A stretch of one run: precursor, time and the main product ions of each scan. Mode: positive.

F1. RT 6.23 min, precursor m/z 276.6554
```
136.928,46.9
149.019,57.5
184.073,61.1
208.098,52.2
217.108,48.7
221.110,62.8
224.130,48.7
228.973,53.1
230.129,56.6
234.951,100.0
237.113,51.3
239.113,48.7
244.170,51.3
245.093,47.8
248.932,67.2
254.984,57.5
256.056,63.7
274.272,62.0
```

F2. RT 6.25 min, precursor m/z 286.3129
```
53.008,40.6
118.922,52.3
136.930,60.2
140.961,43.0
154.944,43.8
162.948,39.0
170.916,40.6
172.948,39.0
180.042,45.3
192.959,41.4
198.970,100.0
232.078,38.3
234.956,46.9
242.277,39.0
268.299,78.9
269.304,77.3
272.765,51.5
284.330,42.2
```

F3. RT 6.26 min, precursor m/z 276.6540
```
106.086,49.2
119.087,42.6
136.929,48.4
140.956,44.3
149.023,100.0
161.096,37.7
192.133,39.4
198.929,37.7
210.955,43.4
218.133,38.5
227.111,41.8
231.124,45.9
236.947,45.9
237.110,48.4
244.122,52.4
252.131,43.4
258.132,41.0
270.879,48.4
```

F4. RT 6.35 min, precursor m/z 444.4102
```
139.028,6.4
146.114,8.3
157.046,6.0
192.959,6.1
267.287,6.4
270.159,5.6
338.339,30.2
339.348,8.8
352.371,5.6
365.142,7.3
373.006,5.7
382.366,60.5
383.372,26.4
391.798,6.0
401.296,6.1
405.246,6.0
436.342,5.7
444.404,100.0
```

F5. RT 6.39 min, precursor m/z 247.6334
```
61.930,40.6
113.110,45.3
116.972,49.0
134.943,31.1
136.934,100.0
151.033,44.3
154.934,45.3
158.930,44.3
165.049,45.3
170.910,37.7
178.109,34.0
206.911,39.6
219.087,34.0
225.116,36.8
229.085,40.6
229.977,54.7
230.934,46.2
241.053,32.1
```

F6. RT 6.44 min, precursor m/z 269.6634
```
57.965,34.8
100.991,36.5
104.108,50.4
134.948,41.7
136.931,100.0
154.937,34.8
158.032,40.9
174.981,36.5
183.998,51.3
184.069,34.8
196.980,48.7
199.001,35.6
201.960,32.2
212.163,36.5
212.918,47.8
227.987,31.3
230.252,95.7
240.004,40.9
```

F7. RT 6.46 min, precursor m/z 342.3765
```
142.181,15.9
153.002,17.1
174.182,26.6
184.017,17.7
192.106,15.6
202.226,15.3
212.236,27.8
230.246,33.9
253.108,14.4
261.122,13.8
265.262,13.8
286.306,14.4
292.905,13.8
295.214,15.0
299.346,40.4
299.921,15.0
324.360,13.8
342.373,100.0
```

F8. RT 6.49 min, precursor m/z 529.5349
```
104.106,6.2
158.838,6.5
177.164,7.5
195.010,11.1
203.178,7.0
228.230,9.6
248.271,7.3
248.311,8.2
256.262,100.0
257.267,21.1
258.266,6.2
261.151,7.6
285.279,6.2
288.199,6.2
365.382,6.5
394.196,6.3
471.275,7.5
473.265,7.9
```

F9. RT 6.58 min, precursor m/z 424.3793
```
126.022,16.2
162.943,14.4
205.116,17.4
211.121,16.2
253.187,15.9
274.176,15.3
285.179,19.0
291.162,15.9
291.684,17.7
306.749,15.9
315.188,15.0
323.226,15.9
356.724,14.4
367.305,15.0
380.845,17.4
409.087,14.4
419.175,29.1
424.377,100.0
```

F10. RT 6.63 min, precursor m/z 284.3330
```
136.930,22.2
149.048,12.5
154.943,14.8
162.943,11.2
172.953,12.5
184.073,21.4
186.225,11.2
192.959,11.2
205.846,12.2
210.982,14.5
222.098,16.6
224.896,11.2
227.138,12.5
237.123,14.3
237.913,14.0
240.911,12.2
261.022,15.3
284.330,100.0
```

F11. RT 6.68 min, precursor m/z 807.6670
```
133.078,6.8
184.073,100.0
185.078,12.5
186.081,9.6
312.161,6.2
407.170,5.9
410.170,7.0
423.137,6.5
424.381,6.1
493.217,6.5
516.345,6.1
518.377,7.3
529.284,6.7
625.194,8.2
683.787,6.4
744.141,8.2
748.353,6.2
807.655,11.9
```

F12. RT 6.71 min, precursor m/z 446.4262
```
118.089,24.4
128.067,24.4
130.089,28.7
173.134,27.0
184.069,23.0
252.148,25.7
254.140,25.2
273.159,22.6
285.299,28.7
302.887,28.3
316.194,24.4
316.378,26.1
350.053,21.7
379.274,23.0
384.381,100.0
385.388,50.9
401.164,30.0
438.810,21.7
```

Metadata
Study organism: Bryozoan and Tunicates
Instrument: maXis
Preparation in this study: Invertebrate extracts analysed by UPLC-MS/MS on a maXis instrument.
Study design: Extracts of bryozoan and tunicate invertebrates from a reef were profiled by UPLC-MS/MS for molecular networking.
Material: invertebrate extract (bryozoan or tunicate)
Method: UPLC-MS/MS, maXis
Dataset: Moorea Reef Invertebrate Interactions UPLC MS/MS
